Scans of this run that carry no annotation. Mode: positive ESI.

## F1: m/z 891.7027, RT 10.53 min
150.1447 ... 7 | 158.9654 ... 54 | 226.9517 ... 39 | 240.2363 ... 6
289.1669 ... 10 | 294.9445 ... 10 | 315.1893 ... 25 | 317.2047 ... 19
321.2043 ... 10 | 321.2265 ... 10 | 609.4224 ... 11 | 609.4738 ... 13
610.4502 ... 6 | 611.3826 ... 7 | 611.4291 ... 8 | 611.4698 ... 14
612.4611 ... 9 | 612.4973 ... 10 | 613.4709 ... 13 | 637.4860 ... 27
639.4791 ... 9 | 641.4394 ... 8 | 685.5090 ... 8 | 822.6417 ... 7
824.4582 ... 7 | 887.6995 ... 8 | 889.7186 ... 13 | 891.6991 ... 100

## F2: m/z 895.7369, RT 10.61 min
135.1235 ... 4 | 158.9639 ... 4 | 226.9394 ... 3 | 247.2270 ... 3
289.1740 ... 8 | 293.2035 ... 6 | 315.1891 ... 4 | 317.2091 ... 6
319.2149 ... 4 | 321.2383 ... 19 | 322.2274 ... 3 | 573.4905 ... 4
575.5032 ... 3 | 597.4845 ... 5 | 598.5025 ... 4 | 611.4592 ... 6
612.4725 ... 6 | 613.4744 ... 12 | 614.4738 ... 6 | 637.4759 ... 8
639.4478 ... 3 | 641.5108 ... 9 | 642.5097 ... 3 | 891.7084 ... 10
892.7025 ... 15 | 893.5563 ... 4 | 893.7097 ... 41 | 895.7397 ... 100

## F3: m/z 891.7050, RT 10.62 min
135.0036 ... 14 | 158.8832 ... 9 | 158.9653 ... 49 | 226.9477 ... 40
239.2393 ... 10 | 243.9382 ... 10 | 276.1646 ... 9 | 315.1782 ... 10
315.1956 ... 16 | 317.1890 ... 13 | 319.2230 ... 17 | 321.2431 ... 22
322.2101 ... 8 | 575.4998 ... 27 | 577.4610 ... 9 | 610.4278 ... 10
611.4586 ... 25 | 613.4272 ... 9 | 613.4682 ... 16 | 615.4870 ... 9
635.4641 ... 9 | 637.4752 ... 13 | 639.4970 ... 15 | 822.6663 ... 9
824.4903 ... 13 | 889.6935 ... 13 | 889.7640 ... 16 | 891.7093 ... 100

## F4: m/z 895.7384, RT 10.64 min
158.9671 ... 4 | 265.2537 ... 4 | 289.1867 ... 3 | 303.2388 ... 3
315.1916 ... 7 | 319.2043 ... 4 | 321.2350 ... 15 | 322.2389 ... 4
323.2155 ... 3 | 339.2940 ... 3 | 351.2448 ... 3 | 575.4796 ... 4
575.5113 ... 7 | 597.4871 ... 4 | 611.4561 ... 5 | 613.4635 ... 8
614.4878 ... 7 | 637.4758 ... 5 | 638.4916 ... 4 | 641.4584 ... 3
641.5200 ... 7 | 642.5039 ... 3 | 891.6991 ... 9 | 892.6792 ... 8
892.7301 ... 9 | 893.5674 ... 3 | 893.7200 ... 30 | 895.7403 ... 100

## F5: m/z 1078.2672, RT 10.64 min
158.9648 ... 11 | 223.0681 ... 6 | 226.9510 ... 21 | 285.0127 ... 7
286.0168 ... 6 | 299.0598 ... 16 | 300.0642 ... 15 | 301.0548 ... 13
355.0723 ... 34 | 356.0671 ... 24 | 357.0267 ... 6 | 357.0688 ... 29
359.0174 ... 18 | 360.0258 ... 11 | 361.0393 ... 7 | 362.0223 ... 7
371.0981 ... 31 | 372.0967 ... 16 | 373.0858 ... 22 | 374.0862 ... 9
429.0845 ... 18 | 430.0962 ... 9 | 431.0760 ... 13 | 432.0667 ... 6
445.1283 ... 6 | 446.1190 ... 9 | 447.1205 ... 8 | 1078.2727 ... 100

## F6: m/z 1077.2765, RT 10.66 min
223.0680 ... 14 | 226.9529 ... 13 | 239.1001 ... 9 | 285.0046 ... 12
299.0612 ... 21 | 300.0616 ... 31 | 301.0576 ... 9 | 355.0697 ... 51
356.0669 ... 42 | 357.0700 ... 20 | 358.0779 ... 7 | 359.0247 ... 27
360.0286 ... 20 | 361.0350 ... 9 | 371.1039 ... 26 | 372.1042 ... 13
373.0882 ... 25 | 374.0888 ... 11 | 375.0827 ... 9 | 415.0446 ... 6
429.0833 ... 13 | 430.0912 ... 10 | 431.0636 ... 7 | 431.0942 ... 9
445.1074 ... 6 | 447.1027 ... 7 | 447.1378 ... 6 | 1077.2684 ... 100

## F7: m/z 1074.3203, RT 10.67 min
158.9638 ... 11 | 167.0650 ... 14 | 223.0660 ... 30 | 225.0465 ... 15
226.9510 ... 16 | 239.0937 ... 9 | 285.0078 ... 13 | 285.9992 ... 9
297.0735 ... 10 | 299.0590 ... 43 | 300.0591 ... 12 | 301.0683 ... 9
303.0266 ... 9 | 355.0714 ... 100 | 356.0724 ... 33 | 357.0556 ... 23
357.0696 ... 23 | 359.0284 ... 39 | 360.0338 ... 13 | 361.0350 ... 9
371.0991 ... 55 | 372.0980 ... 20 | 373.0775 ... 31 | 415.0350 ... 10
429.0882 ... 37 | 430.0911 ... 19 | 431.0785 ... 9 | 445.1165 ... 18

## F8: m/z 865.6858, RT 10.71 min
107.9685 ... 11 | 123.1129 ... 17 | 158.9633 ... 23 | 161.1326 ... 10
217.1063 ... 10 | 226.9579 ... 23 | 261.1463 ... 13 | 289.1768 ... 25
291.1959 ... 10 | 293.2155 ... 20 | 317.2076 ... 11 | 319.2127 ... 22
321.1945 ... 13 | 321.2351 ... 37 | 549.4670 ... 19 | 571.4785 ... 12
577.5204 ... 18 | 583.4620 ... 12 | 588.4390 ... 11 | 609.4156 ... 17
609.4561 ... 13 | 611.4539 ... 17 | 613.2689 ... 12 | 613.3656 ... 13
613.4841 ... 17 | 615.5194 ... 13 | 707.0415 ... 10 | 865.6836 ... 100

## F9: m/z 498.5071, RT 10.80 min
158.9651 ... 11 | 161.0159 ... 4 | 195.8270 ... 4 | 226.9490 ... 7
288.2706 ... 4 | 361.1401 ... 5 | 498.5049 ... 100

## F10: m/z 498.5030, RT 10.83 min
158.9540 ... 10 | 226.9512 ... 5 | 498.5003 ... 100

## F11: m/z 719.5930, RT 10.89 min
351.2482 ... 100 | 352.2506 ... 19 | 717.6134 ... 5 | 719.5970 ... 30

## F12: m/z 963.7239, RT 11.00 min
158.0897 ... 6 | 158.9675 ... 5 | 218.8988 ... 5 | 226.9488 ... 10
259.2024 ... 5 | 293.2077 ... 9 | 319.2151 ... 14 | 437.2210 ... 5
577.5027 ... 7 | 613.4692 ... 9 | 891.7374 ... 5 | 893.6835 ... 11
893.7369 ... 16 | 894.7132 ... 8 | 895.7345 ... 100 | 896.7468 ... 45
897.5854 ... 5 | 897.6855 ... 10 | 897.7484 ... 11 | 961.6592 ... 7

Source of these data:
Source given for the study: animalia
Mass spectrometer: maXis
Preparation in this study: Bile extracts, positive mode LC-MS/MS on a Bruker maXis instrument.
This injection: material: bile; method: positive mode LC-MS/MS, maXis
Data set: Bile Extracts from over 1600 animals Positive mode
